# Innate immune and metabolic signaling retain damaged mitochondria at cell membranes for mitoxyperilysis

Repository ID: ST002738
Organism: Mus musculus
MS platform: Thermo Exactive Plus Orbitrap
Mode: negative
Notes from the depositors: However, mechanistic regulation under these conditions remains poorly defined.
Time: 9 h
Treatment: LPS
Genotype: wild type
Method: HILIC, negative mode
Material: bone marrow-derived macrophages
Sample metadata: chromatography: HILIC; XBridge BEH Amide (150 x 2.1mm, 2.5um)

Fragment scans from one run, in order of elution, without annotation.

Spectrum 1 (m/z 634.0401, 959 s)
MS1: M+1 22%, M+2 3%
```
[59.0133, 23]
[60.0166, 3]
[141.0170, 100]
[142.0203, 33]
[223.0200, 3]
```

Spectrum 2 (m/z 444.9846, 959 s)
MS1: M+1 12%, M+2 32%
```
[59.0133, 7]
[116.9725, 100]
[141.0171, 14]
```

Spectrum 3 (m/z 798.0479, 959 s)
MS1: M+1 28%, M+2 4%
```
[59.0132, 14]
[141.0170, 100]
[142.0203, 25]
[223.0201, 8]
[224.0235, 4]
```

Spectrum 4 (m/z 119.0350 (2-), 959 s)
```
[59.0133, 100]
[71.0135, 17]
[89.0244, 2]
```

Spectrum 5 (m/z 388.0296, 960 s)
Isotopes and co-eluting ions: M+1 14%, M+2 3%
```
[59.0133, 79]
[60.0166, 19]
[141.0171, 100]
[142.0204, 66]
```

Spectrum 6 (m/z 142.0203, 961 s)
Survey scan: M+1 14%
```
[59.0133, 100]
[60.0167, 94]
```

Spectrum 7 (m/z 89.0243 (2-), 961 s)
```
[59.0133, 100]
[71.0135, 21]
[89.0243, 12]
```

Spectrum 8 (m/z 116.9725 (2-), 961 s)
```
[59.0133, 100]
[73.0292, 20]
[91.6325, 19]
[99.0089, 2]
[101.7004, 2]
[111.0622, 2]
[116.9726, 10]
```

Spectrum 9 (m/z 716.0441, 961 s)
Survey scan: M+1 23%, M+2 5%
```
[59.0133, 16]
[141.0170, 100]
[142.0203, 28]
[223.0201, 5]
[224.0235, 3]
```

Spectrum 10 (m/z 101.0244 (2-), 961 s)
```
[55.0183, 100]
[57.0340, 3]
[59.0133, 31]
[71.0134, 4]
[73.0291, 58]
[83.0137, 25]
[91.6319, 3]
[91.6343, 2]
[99.0087, 2]
[101.0244, 22]
```

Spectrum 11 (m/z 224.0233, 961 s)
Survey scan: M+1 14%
```
[59.0133, 100]
[60.0167, 49]
[141.0171, 14]
[142.0203, 25]
```

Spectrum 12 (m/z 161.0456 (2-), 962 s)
```
[57.0339, 7]
[59.0133, 21]
[71.0135, 100]
[73.0291, 43]
[75.0085, 3]
[83.0137, 2]
[85.0293, 75]
[87.0085, 2]
[95.0138, 42]
[97.0295, 3]
[101.0244, 17]
[113.0245, 58]
[116.9178, 3]
```
